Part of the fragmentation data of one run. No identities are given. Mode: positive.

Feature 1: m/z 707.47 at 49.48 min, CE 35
469.46 <3> 499.25 <4> 507.31 <2> 517.43 <3> 573.44 <2> 577.71 <6> 595.50 <100> 613.30 <4> 675.70 <3> 690.28 <7>

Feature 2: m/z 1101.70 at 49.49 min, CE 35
485.33 <23> 486.24 <7> 607.26 <14> 647.33 <35> 665.29 <100> 745.28 <5> 891.42 <10> 970.48 <9> 1043.47 <14> 1083.62 <36>

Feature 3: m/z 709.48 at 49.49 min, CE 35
504.60 <2> 569.48 <2> 579.39 <5> 595.64 <3> 596.61 <19> 597.54 <100> 611.33 <2> 615.73 <2> 690.63 <2> 691.44 <6>

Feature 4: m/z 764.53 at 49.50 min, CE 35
567.14 <15> 585.40 <100> 622.51 <10> 623.55 <12> 634.45 <19> 651.41 <34> 652.47 <56> 723.52 <9> 745.61 <12> 746.31 <10>

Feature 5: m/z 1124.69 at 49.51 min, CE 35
994.54 <8> 995.58 <6> 1037.72 <3> 1038.67 <4> 1065.58 <93> 1066.63 <100> 1095.63 <4> 1096.59 <3> 1105.66 <25> 1106.64 <26>

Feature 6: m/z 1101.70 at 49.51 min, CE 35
485.32 <20> 486.32 <8> 607.23 <9> 647.40 <31> 665.25 <100> 891.53 <6> 892.46 <7> 970.41 <6> 1043.49 <15> 1083.58 <32>

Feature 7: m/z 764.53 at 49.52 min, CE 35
333.23 <9> 493.45 <7> 567.41 <9> 585.49 <100> 633.63 <9> 650.42 <9> 651.44 <35> 652.48 <53> 729.28 <24> 746.47 <11>

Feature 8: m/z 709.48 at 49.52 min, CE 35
229.25 <5> 427.61 <5> 499.17 <6> 541.59 <4> 595.82 <5> 597.43 <100> 614.80 <4> 629.76 <4> 690.88 <5> 691.53 <13>

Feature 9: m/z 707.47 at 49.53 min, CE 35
350.48 <3> 357.87 <3> 433.24 <4> 553.35 <3> 559.33 <5> 577.43 <4> 595.45 <100> 613.50 <7> 689.49 <7> 707.18 <4>

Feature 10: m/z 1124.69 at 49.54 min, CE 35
863.50 <3> 864.60 <2> 994.65 <4> 995.61 <8> 1038.65 <5> 1065.79 <81> 1066.69 <100> 1096.77 <4> 1105.65 <16> 1106.66 <30>

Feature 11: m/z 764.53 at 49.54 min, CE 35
475.50 <7> 560.07 <7> 567.43 <13> 585.54 <100> 622.44 <9> 651.50 <19> 652.47 <45> 670.33 <8> 729.26 <19> 746.53 <13>

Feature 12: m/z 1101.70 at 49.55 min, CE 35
485.28 <18> 486.18 <9> 607.25 <9> 647.37 <31> 665.24 <100> 891.43 <8> 970.55 <6> 988.39 <5> 1043.34 <18> 1083.55 <36>

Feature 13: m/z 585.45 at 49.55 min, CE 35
309.34 <6> 461.43 <7> 475.34 <23> 487.42 <6> 493.49 <53> 501.43 <8> 511.40 <22> 529.47 <8> 549.36 <15> 567.43 <100>

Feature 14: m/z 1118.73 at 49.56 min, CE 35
668.26 <27> 816.55 <30> 916.26 <27> 988.53 <37> 1008.69 <37> 1075.56 <40> 1089.76 <25> 1090.98 <58> 1091.78 <100> 1100.48 <33>

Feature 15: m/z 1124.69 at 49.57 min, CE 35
863.66 <2> 994.50 <5> 995.63 <7> 1037.79 <2> 1038.77 <3> 1065.65 <53> 1066.66 <100> 1096.64 <4> 1105.75 <14> 1106.66 <24>

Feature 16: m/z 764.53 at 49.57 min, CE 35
333.38 <8> 493.47 <8> 567.51 <11> 585.43 <100> 623.38 <7> 633.70 <9> 651.47 <16> 652.46 <39> 729.32 <12> 745.18 <9>

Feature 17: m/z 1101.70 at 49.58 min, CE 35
485.27 <20> 486.32 <7> 607.24 <9> 647.39 <28> 665.25 <100> 891.40 <8> 892.39 <5> 1043.57 <17> 1073.72 <5> 1083.66 <31>

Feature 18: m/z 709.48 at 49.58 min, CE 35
303.69 <7> 353.35 <9> 470.29 <14> 510.39 <9> 523.57 <11> 596.38 <62> 597.53 <100> 614.97 <7> 677.14 <9> 691.53 <6>

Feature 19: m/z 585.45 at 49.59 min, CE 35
395.51 <7> 473.43 <7> 475.38 <26> 487.44 <10> 493.50 <55> 501.50 <7> 511.45 <29> 515.61 <9> 549.54 <8> 567.40 <100>

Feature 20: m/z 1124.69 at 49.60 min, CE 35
994.58 <5> 995.60 <6> 1037.75 <3> 1038.66 <4> 1065.62 <57> 1066.60 <100> 1095.71 <2> 1096.73 <4> 1105.81 <14> 1106.67 <21>

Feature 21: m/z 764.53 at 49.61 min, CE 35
335.19 <7> 475.58 <7> 553.65 <6> 585.46 <100> 622.33 <10> 651.50 <38> 652.43 <44> 729.34 <12> 731.23 <9> 745.77 <8>

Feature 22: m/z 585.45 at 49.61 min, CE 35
307.29 <7> 419.36 <7> 461.44 <7> 475.42 <28> 487.45 <7> 493.41 <57> 511.44 <20> 515.49 <9> 549.54 <12> 567.42 <100>

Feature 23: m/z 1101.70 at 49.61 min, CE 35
485.31 <22> 486.26 <6> 536.16 <8> 607.36 <11> 647.30 <30> 665.34 <100> 891.41 <8> 970.52 <7> 1043.42 <19> 1083.56 <40>

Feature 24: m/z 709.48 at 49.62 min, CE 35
423.26 <6> 510.35 <14> 523.26 <5> 540.29 <7> 596.69 <29> 597.59 <100> 611.39 <7> 638.61 <6> 648.56 <5> 691.14 <20>

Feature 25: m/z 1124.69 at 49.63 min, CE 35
994.60 <7> 995.76 <6> 1037.65 <3> 1038.75 <4> 1065.67 <85> 1066.64 <100> 1095.56 <2> 1096.71 <3> 1105.66 <18> 1106.72 <27>

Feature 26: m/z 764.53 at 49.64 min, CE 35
335.30 <15> 567.50 <37> 584.82 <44> 585.54 <100> 651.48 <58> 652.56 <55> 729.56 <15> 732.49 <13> 745.52 <18> 746.46 <19>

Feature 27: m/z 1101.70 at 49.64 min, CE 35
485.29 <19> 486.23 <11> 598.35 <6> 607.24 <12> 647.26 <28> 665.20 <100> 891.45 <8> 970.56 <10> 1043.36 <14> 1083.58 <36>

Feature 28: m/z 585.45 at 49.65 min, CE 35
313.33 <6> 461.47 <7> 473.38 <7> 475.38 <27> 487.46 <10> 493.29 <55> 501.44 <8> 511.40 <18> 549.40 <9> 567.43 <100>

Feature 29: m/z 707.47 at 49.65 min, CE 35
311.36 <6> 333.85 <4> 423.44 <7> 435.20 <4> 469.17 <5> 521.45 <11> 595.56 <100> 611.21 <6> 675.67 <7> 690.30 <7>

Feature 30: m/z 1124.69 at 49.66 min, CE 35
994.60 <8> 995.64 <6> 1037.62 <3> 1038.74 <4> 1065.70 <100> 1066.63 <86> 1095.62 <3> 1096.78 <3> 1105.70 <22> 1106.65 <21>

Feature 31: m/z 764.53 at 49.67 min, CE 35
283.29 <7> 333.26 <14> 567.28 <14> 585.44 <100> 651.51 <26> 652.40 <51> 729.41 <15> 745.20 <6> 746.43 <10> 747.38 <12>

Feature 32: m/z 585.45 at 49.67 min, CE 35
461.41 <8> 475.37 <27> 487.47 <7> 493.45 <44> 501.51 <10> 511.40 <24> 515.41 <12> 529.42 <9> 549.56 <6> 567.41 <100>

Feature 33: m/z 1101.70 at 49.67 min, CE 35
485.26 <21> 486.23 <9> 504.28 <7> 607.34 <8> 647.28 <37> 665.21 <100> 891.44 <6> 970.52 <7> 1043.50 <14> 1083.65 <29>

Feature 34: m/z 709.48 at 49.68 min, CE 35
327.42 <6> 395.39 <4> 399.64 <6> 500.55 <4> 505.48 <5> 513.50 <3> 596.39 <8> 597.51 <100> 615.48 <8> 691.31 <14>

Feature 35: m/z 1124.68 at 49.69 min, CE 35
994.59 <9> 995.73 <6> 1037.72 <3> 1038.72 <3> 1065.67 <100> 1066.66 <85> 1095.65 <3> 1096.70 <3> 1105.64 <23> 1106.66 <22>

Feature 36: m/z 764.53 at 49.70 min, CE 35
539.39 <14> 567.52 <14> 585.39 <100> 622.18 <11> 623.19 <9> 634.41 <12> 651.38 <40> 652.52 <23> 729.44 <20> 746.67 <12>

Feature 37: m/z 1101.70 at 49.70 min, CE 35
485.33 <25> 486.35 <10> 607.36 <7> 647.32 <30> 665.29 <100> 891.49 <11> 892.50 <7> 970.62 <6> 1043.49 <17> 1083.62 <36>

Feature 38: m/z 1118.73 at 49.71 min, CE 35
828.75 <22> 877.45 <23> 914.64 <11> 962.66 <17> 1008.11 <20> 1008.72 <44> 1075.91 <15> 1089.84 <23> 1091.07 <11> 1091.73 <100>

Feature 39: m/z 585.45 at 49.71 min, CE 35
227.23 <6> 241.24 <8> 461.32 <8> 475.38 <22> 487.47 <10> 493.35 <50> 511.41 <23> 515.30 <7> 549.44 <6> 567.42 <100>

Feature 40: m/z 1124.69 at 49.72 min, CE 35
994.54 <8> 995.66 <7> 1037.64 <3> 1038.70 <4> 1065.64 <100> 1066.65 <99> 1095.64 <4> 1096.65 <3> 1105.61 <23> 1106.62 <26>

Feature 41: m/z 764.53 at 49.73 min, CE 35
332.95 <11> 335.26 <10> 538.66 <8> 567.16 <13> 585.46 <100> 596.87 <8> 651.40 <54> 652.49 <61> 728.80 <8> 729.59 <9>

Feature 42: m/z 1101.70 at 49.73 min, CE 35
339.12 <6> 485.23 <20> 486.10 <5> 607.28 <8> 647.38 <21> 665.25 <100> 891.46 <9> 970.63 <7> 1043.37 <18> 1083.64 <25>

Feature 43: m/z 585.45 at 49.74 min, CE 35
335.26 <7> 461.33 <9> 475.51 <17> 487.43 <8> 493.49 <51> 501.41 <7> 511.44 <22> 515.42 <7> 529.51 <7> 567.44 <100>

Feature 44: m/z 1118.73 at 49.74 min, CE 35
523.52 <25> 783.77 <27> 849.74 <25> 877.58 <50> 991.59 <26> 1007.86 <26> 1008.48 <41> 1075.92 <38> 1090.90 <93> 1091.61 <100>

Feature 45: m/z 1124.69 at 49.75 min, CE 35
994.55 <6> 995.55 <7> 1037.71 <3> 1038.64 <4> 1065.78 <98> 1066.68 <100> 1095.67 <3> 1096.67 <5> 1105.66 <18> 1106.66 <32>

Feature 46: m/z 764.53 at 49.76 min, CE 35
493.67 <13> 567.39 <12> 578.71 <14> 585.51 <100> 621.99 <9> 651.66 <59> 652.53 <67> 729.20 <13> 745.54 <16> 746.54 <12>

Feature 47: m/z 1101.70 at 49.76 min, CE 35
485.26 <21> 486.24 <8> 607.19 <10> 647.37 <31> 665.24 <100> 745.20 <6> 891.38 <9> 892.43 <8> 1043.40 <16> 1083.56 <34>

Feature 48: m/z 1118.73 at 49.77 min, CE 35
373.33 <19> 496.43 <21> 782.45 <12> 910.69 <16> 962.76 <55> 1008.49 <68> 1031.79 <21> 1044.03 <14> 1090.36 <31> 1091.64 <100>

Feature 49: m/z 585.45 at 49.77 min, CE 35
241.24 <8> 309.24 <9> 461.35 <12> 473.37 <9> 475.34 <22> 493.43 <58> 501.43 <11> 511.36 <25> 549.48 <11> 567.44 <100>

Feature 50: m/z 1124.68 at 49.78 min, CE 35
863.48 <2> 994.57 <5> 995.56 <7> 1038.73 <4> 1065.61 <66> 1066.61 <100> 1095.75 <3> 1096.67 <3> 1105.65 <14> 1106.62 <26>

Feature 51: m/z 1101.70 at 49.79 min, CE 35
485.25 <17> 486.30 <6> 607.23 <9> 647.32 <23> 665.28 <100> 891.44 <7> 892.41 <11> 988.31 <5> 1043.40 <16> 1083.58 <29>

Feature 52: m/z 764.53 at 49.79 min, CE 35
335.31 <7> 499.58 <7> 567.58 <11> 585.47 <100> 633.46 <13> 651.49 <38> 652.46 <28> 729.40 <9> 745.33 <7> 746.73 <16>

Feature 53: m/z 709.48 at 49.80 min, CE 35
420.61 <3> 521.84 <3> 523.17 <2> 561.49 <4> 579.49 <4> 595.52 <3> 596.57 <17> 597.51 <100> 638.53 <4> 691.38 <5>

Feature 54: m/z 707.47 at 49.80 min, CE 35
261.49 <2> 411.48 <2> 521.26 <5> 539.41 <4> 559.68 <2> 573.58 <2> 595.54 <100> 609.59 <3> 613.65 <6> 689.49 <8>

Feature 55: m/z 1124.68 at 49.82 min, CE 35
864.61 <3> 994.68 <5> 995.66 <7> 1038.70 <4> 1065.69 <73> 1066.68 <100> 1095.72 <3> 1096.77 <5> 1105.65 <16> 1106.69 <24>

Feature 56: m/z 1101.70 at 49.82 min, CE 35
339.30 <7> 485.31 <24> 486.31 <9> 607.26 <8> 647.29 <32> 665.26 <100> 891.41 <10> 892.35 <8> 1043.39 <17> 1083.58 <39>

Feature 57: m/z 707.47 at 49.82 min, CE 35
301.37 <6> 361.26 <4> 559.27 <3> 577.62 <3> 595.45 <100> 613.19 <6> 661.29 <3> 675.65 <8> 688.76 <9> 707.47 <5>

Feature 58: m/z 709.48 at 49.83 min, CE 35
319.49 <14> 352.27 <17> 509.47 <16> 510.12 <13> 596.59 <28> 597.47 <100> 638.24 <17> 673.65 <14> 691.52 <16> 695.56 <11>

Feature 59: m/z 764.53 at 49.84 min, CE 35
307.20 <7> 333.09 <11> 335.39 <10> 567.37 <11> 585.43 <100> 623.32 <8> 651.47 <25> 652.61 <69> 729.22 <21> 746.78 <10>

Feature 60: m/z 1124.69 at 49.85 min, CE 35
994.61 <7> 995.61 <7> 1037.76 <3> 1038.74 <3> 1065.63 <100> 1066.61 <95> 1095.65 <4> 1096.70 <4> 1105.70 <22> 1106.66 <23>

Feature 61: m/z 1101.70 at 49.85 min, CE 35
485.31 <14> 504.45 <5> 607.24 <10> 647.25 <29> 665.36 <100> 891.47 <6> 892.47 <6> 970.41 <5> 1043.45 <15> 1083.56 <34>

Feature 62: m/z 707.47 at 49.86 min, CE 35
429.20 <2> 451.49 <4> 479.54 <2> 481.94 <3> 491.28 <2> 515.34 <2> 539.56 <3> 595.45 <100> 613.63 <6> 689.37 <4>

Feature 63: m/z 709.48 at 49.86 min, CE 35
299.62 <3> 352.03 <3> 438.32 <3> 500.42 <3> 510.41 <4> 541.44 <4> 596.57 <26> 597.57 <100> 691.41 <4> 692.18 <3>

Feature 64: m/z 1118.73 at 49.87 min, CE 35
753.71 <25> 833.46 <21> 877.55 <25> 1008.54 <59> 1050.61 <25> 1074.56 <26> 1089.44 <32> 1090.46 <30> 1091.50 <100> 1092.14 <21>

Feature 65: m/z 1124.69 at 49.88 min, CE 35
994.57 <7> 995.65 <7> 1037.58 <3> 1038.63 <3> 1065.68 <100> 1066.64 <87> 1095.62 <4> 1096.67 <4> 1105.70 <24> 1106.73 <23>

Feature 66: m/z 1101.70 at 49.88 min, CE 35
339.21 <9> 485.27 <36> 486.32 <7> 607.34 <13> 647.39 <40> 665.24 <100> 891.35 <12> 970.34 <11> 1043.42 <22> 1083.61 <44>

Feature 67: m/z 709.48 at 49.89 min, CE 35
327.18 <34> 352.37 <10> 411.58 <8> 433.54 <7> 453.06 <8> 497.36 <10> 510.13 <13> 596.73 <28> 597.62 <100> 614.38 <11>

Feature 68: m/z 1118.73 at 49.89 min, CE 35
686.26 <29> 874.75 <37> 910.77 <44> 920.40 <32> 962.67 <45> 1008.41 <54> 1075.70 <70> 1089.41 <45> 1090.70 <100> 1091.79 <43>

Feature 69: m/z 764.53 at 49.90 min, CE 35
231.59 <13> 334.24 <10> 552.17 <11> 567.34 <16> 585.52 <100> 651.56 <42> 652.48 <71> 705.84 <10> 729.47 <17> 746.27 <15>

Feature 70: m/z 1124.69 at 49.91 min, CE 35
994.56 <6> 995.59 <7> 1037.64 <2> 1038.62 <4> 1065.66 <86> 1066.63 <100> 1095.59 <3> 1096.60 <4> 1105.65 <19> 1106.61 <25>

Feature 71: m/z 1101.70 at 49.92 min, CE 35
485.33 <23> 486.22 <8> 504.27 <5> 607.32 <7> 647.19 <31> 665.35 <100> 891.43 <7> 970.35 <7> 1043.36 <14> 1083.66 <29>

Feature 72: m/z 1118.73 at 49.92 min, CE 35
763.49 <26> 833.66 <37> 877.60 <37> 910.61 <26> 948.64 <29> 1000.65 <50> 1008.51 <37> 1089.59 <70> 1091.75 <100> 1101.71 <32>

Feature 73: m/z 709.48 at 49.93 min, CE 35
395.42 <5> 498.03 <8> 595.87 <11> 596.74 <13> 597.59 <100> 611.32 <7> 614.43 <5> 637.70 <6> 691.23 <13> 691.97 <5>

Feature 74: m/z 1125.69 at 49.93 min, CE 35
864.42 <2> 995.62 <6> 996.69 <4> 1038.91 <2> 1066.61 <100> 1067.62 <69> 1096.57 <3> 1097.72 <2> 1106.65 <22> 1107.67 <18>

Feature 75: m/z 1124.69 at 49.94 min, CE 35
994.61 <7> 995.69 <7> 1037.67 <4> 1038.72 <3> 1065.71 <100> 1066.64 <86> 1095.69 <3> 1096.71 <3> 1105.71 <22> 1106.68 <22>

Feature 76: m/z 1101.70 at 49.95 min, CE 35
339.21 <6> 485.27 <23> 486.17 <9> 607.33 <10> 647.37 <27> 665.31 <100> 891.38 <6> 970.52 <7> 1043.44 <14> 1083.55 <31>

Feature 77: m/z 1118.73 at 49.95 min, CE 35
763.48 <44> 852.55 <30> 910.51 <39> 962.46 <49> 1008.66 <100> 1060.55 <27> 1075.54 <41> 1089.70 <66> 1090.94 <71> 1091.81 <86>

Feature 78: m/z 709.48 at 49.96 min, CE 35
497.52 <5> 499.61 <6> 505.57 <5> 510.14 <4> 575.22 <5> 579.66 <4> 596.41 <10> 597.46 <100> 686.78 <4> 691.30 <8>

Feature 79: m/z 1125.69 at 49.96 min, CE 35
995.67 <7> 996.72 <5> 1038.59 <4> 1039.71 <3> 1066.60 <100> 1067.65 <85> 1096.67 <3> 1097.66 <3> 1106.62 <20> 1107.64 <24>

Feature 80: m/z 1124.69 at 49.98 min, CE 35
994.55 <7> 995.67 <7> 1037.67 <4> 1038.66 <4> 1065.64 <96> 1066.60 <100> 1095.75 <3> 1096.76 <4> 1105.69 <21> 1106.68 <23>

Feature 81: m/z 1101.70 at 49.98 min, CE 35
485.28 <24> 486.29 <7> 607.41 <6> 647.19 <37> 665.31 <100> 745.18 <6> 891.49 <8> 892.38 <6> 1043.44 <15> 1083.65 <31>

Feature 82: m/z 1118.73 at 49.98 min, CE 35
623.53 <40> 716.55 <30> 736.31 <37> 833.72 <40> 962.62 <73> 980.71 <47> 1008.66 <58> 1091.64 <100> 1092.27 <45> 1102.08 <51>

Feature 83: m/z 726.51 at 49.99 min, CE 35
233.49 <28> 334.21 <32> 335.24 <34> 460.54 <61> 559.27 <38> 587.08 <26> 599.07 <36> 614.34 <100> 638.29 <64> 698.61 <35>

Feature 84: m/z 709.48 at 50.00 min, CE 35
241.30 <1> 317.44 <1> 499.46 <1> 523.62 <2> 596.79 <17> 597.52 <100> 638.53 <1> 691.44 <4>

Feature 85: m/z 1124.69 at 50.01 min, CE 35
994.57 <7> 995.70 <7> 1037.68 <4> 1038.68 <3> 1065.71 <100> 1066.61 <87> 1095.71 <4> 1096.81 <3> 1105.67 <23> 1106.72 <21>

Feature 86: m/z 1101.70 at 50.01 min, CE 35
485.30 <25> 486.28 <6> 607.29 <11> 647.24 <38> 665.31 <100> 891.34 <8> 970.35 <8> 1043.33 <14> 1073.58 <9> 1083.74 <38>

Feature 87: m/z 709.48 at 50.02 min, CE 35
477.65 <5> 500.09 <7> 509.57 <14> 523.36 <6> 540.73 <7> 541.59 <7> 592.72 <7> 596.41 <25> 597.50 <100> 691.47 <14>

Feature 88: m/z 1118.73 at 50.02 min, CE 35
588.71 <30> 688.54 <26> 914.49 <21> 962.53 <38> 1007.55 <31> 1008.44 <95> 1023.79 <32> 1089.38 <25> 1090.91 <100> 1091.71 <76>

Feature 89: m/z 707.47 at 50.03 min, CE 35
469.39 <2> 499.45 <3> 503.39 <4> 521.41 <5> 539.55 <4> 573.76 <3> 595.48 <100> 609.79 <2> 613.44 <2> 689.83 <5>

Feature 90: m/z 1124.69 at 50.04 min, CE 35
994.58 <7> 995.69 <7> 1037.68 <3> 1038.71 <4> 1065.62 <84> 1066.60 <100> 1095.66 <3> 1096.66 <4> 1105.66 <16> 1106.64 <26>

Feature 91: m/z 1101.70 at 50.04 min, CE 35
485.28 <21> 486.35 <11> 607.29 <11> 647.24 <30> 665.28 <100> 891.42 <8> 970.50 <8> 988.45 <6> 1043.52 <16> 1083.58 <35>

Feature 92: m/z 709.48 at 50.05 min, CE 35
317.20 <6> 462.42 <4> 467.51 <4> 541.44 <4> 579.49 <6> 596.17 <10> 597.40 <100> 620.48 <4> 691.09 <4> 691.74 <7>

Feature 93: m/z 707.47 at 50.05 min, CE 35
315.29 <2> 495.21 <2> 513.43 <3> 521.54 <5> 573.45 <5> 577.10 <2> 595.55 <100> 613.50 <7> 671.47 <2> 689.48 <3>

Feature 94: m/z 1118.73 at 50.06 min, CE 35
359.79 <21> 828.73 <21> 877.14 <22> 910.44 <18> 928.77 <19> 1008.55 <51> 1075.16 <34> 1089.77 <20> 1091.57 <100> 1100.88 <18>

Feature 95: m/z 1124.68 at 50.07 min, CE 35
863.55 <3> 994.59 <7> 995.70 <6> 1037.68 <3> 1038.66 <3> 1065.69 <100> 1066.66 <79> 1095.69 <3> 1105.65 <23> 1106.66 <20>

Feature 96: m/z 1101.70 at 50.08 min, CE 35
485.26 <21> 486.29 <6> 504.29 <5> 607.43 <9> 647.28 <27> 665.28 <100> 891.35 <7> 970.56 <8> 1043.47 <16> 1083.60 <37>

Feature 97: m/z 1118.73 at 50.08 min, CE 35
520.41 <38> 606.59 <29> 673.23 <31> 779.80 <44> 910.52 <41> 1008.57 <75> 1074.75 <37> 1075.76 <100> 1090.81 <87> 1091.77 <66>

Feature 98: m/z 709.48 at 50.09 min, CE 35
317.53 <14> 327.16 <7> 472.76 <8> 500.38 <10> 579.16 <11> 592.61 <5> 596.50 <21> 597.49 <100> 620.29 <5> 691.45 <12>

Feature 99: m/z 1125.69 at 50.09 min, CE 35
995.61 <8> 996.58 <6> 1038.59 <2> 1039.62 <3> 1066.57 <83> 1067.62 <100> 1096.59 <3> 1097.66 <4> 1106.61 <17> 1107.63 <25>

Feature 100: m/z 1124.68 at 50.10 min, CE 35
863.53 <3> 994.54 <6> 995.59 <7> 1038.67 <3> 1065.63 <68> 1066.62 <100> 1095.63 <3> 1096.67 <4> 1105.71 <18> 1106.67 <25>

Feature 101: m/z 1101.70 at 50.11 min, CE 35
485.26 <23> 486.31 <11> 607.24 <11> 647.23 <36> 665.25 <100> 891.33 <8> 970.39 <10> 1043.35 <13> 1073.41 <6> 1083.56 <33>

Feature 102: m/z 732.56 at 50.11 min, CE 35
441.26 <3> 491.97 <2> 552.60 <11> 570.36 <100> 575.34 <3> 598.37 <7> 619.05 <5> 620.51 <82> 623.26 <2> 714.20 <4>

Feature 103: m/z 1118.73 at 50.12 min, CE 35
845.52 <29> 910.34 <38> 914.97 <31> 926.78 <29> 1006.55 <32> 1008.84 <64> 1075.49 <57> 1089.78 <54> 1090.88 <73> 1091.69 <100>

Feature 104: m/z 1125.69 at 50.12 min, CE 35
995.62 <7> 996.71 <6> 1038.78 <2> 1039.58 <4> 1066.61 <100> 1067.65 <89> 1096.70 <3> 1097.70 <3> 1106.68 <21> 1107.70 <23>

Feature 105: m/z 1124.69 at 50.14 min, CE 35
994.62 <6> 995.59 <7> 1037.66 <3> 1038.64 <5> 1065.65 <87> 1066.65 <100> 1095.64 <3> 1096.74 <5> 1105.63 <21> 1106.63 <26>

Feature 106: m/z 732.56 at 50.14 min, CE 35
508.48 <1> 552.40 <8> 570.35 <100> 575.69 <1> 597.48 <1> 598.40 <3> 611.00 <2> 620.33 <39> 714.30 <6> 715.25 <2>

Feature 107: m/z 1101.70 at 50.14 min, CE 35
339.24 <6> 485.31 <23> 486.26 <10> 647.33 <28> 665.22 <100> 891.42 <6> 892.38 <8> 970.55 <8> 1043.38 <18> 1083.52 <30>

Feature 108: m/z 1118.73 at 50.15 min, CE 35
634.46 <24> 763.60 <47> 876.71 <26> 894.91 <26> 962.30 <42> 1005.40 <28> 1062.38 <31> 1075.51 <36> 1089.78 <21> 1091.61 <100>

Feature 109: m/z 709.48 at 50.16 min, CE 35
247.45 <4> 397.30 <4> 452.82 <3> 500.60 <4> 540.42 <4> 579.33 <4> 596.66 <34> 597.59 <100> 638.31 <10> 691.42 <13>

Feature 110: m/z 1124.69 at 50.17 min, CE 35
864.54 <2> 898.54 <2> 994.66 <4> 995.67 <7> 1038.67 <3> 1065.60 <52> 1066.63 <100> 1096.73 <5> 1105.62 <11> 1106.66 <23>

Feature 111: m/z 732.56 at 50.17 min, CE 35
534.62 <2> 552.52 <13> 569.82 <13> 570.43 <100> 597.56 <3> 598.49 <1> 611.04 <4> 620.42 <42> 714.47 <5> 715.18 <4>

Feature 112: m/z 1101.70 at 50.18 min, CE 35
339.11 <4> 485.19 <17> 486.31 <6> 607.21 <10> 647.38 <29> 665.35 <100> 891.40 <9> 892.37 <10> 1043.43 <16> 1083.54 <26>

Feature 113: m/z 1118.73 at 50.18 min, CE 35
722.48 <18> 910.15 <18> 920.85 <15> 946.58 <27> 974.19 <18> 1005.21 <30> 1008.58 <16> 1074.55 <16> 1090.53 <20> 1091.75 <100>

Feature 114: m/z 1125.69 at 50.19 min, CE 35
995.59 <8> 996.62 <5> 1038.59 <3> 1039.69 <3> 1065.98 <14> 1066.70 <100> 1067.65 <77> 1096.64 <4> 1106.63 <25> 1107.65 <21>

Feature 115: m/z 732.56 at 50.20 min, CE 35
280.29 <2> 552.44 <14> 570.37 <100> 575.33 <1> 589.23 <2> 597.85 <1> 598.76 <3> 618.89 <2> 620.37 <31> 714.23 <5>

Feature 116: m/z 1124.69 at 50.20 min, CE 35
994.55 <6> 995.56 <7> 1037.67 <3> 1038.66 <4> 1065.69 <86> 1066.64 <100> 1095.64 <3> 1096.63 <4> 1105.65 <22> 1106.61 <25>

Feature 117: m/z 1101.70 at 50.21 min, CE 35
339.24 <6> 485.25 <25> 486.30 <6> 607.29 <9> 647.34 <30> 665.33 <100> 891.41 <7> 970.56 <7> 1043.49 <16> 1083.63 <29>

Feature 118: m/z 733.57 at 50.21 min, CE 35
471.37 <3> 553.62 <6> 570.62 <16> 571.43 <59> 589.51 <2> 599.55 <7> 620.82 <5> 621.52 <100> 683.82 <8> 715.25 <6>
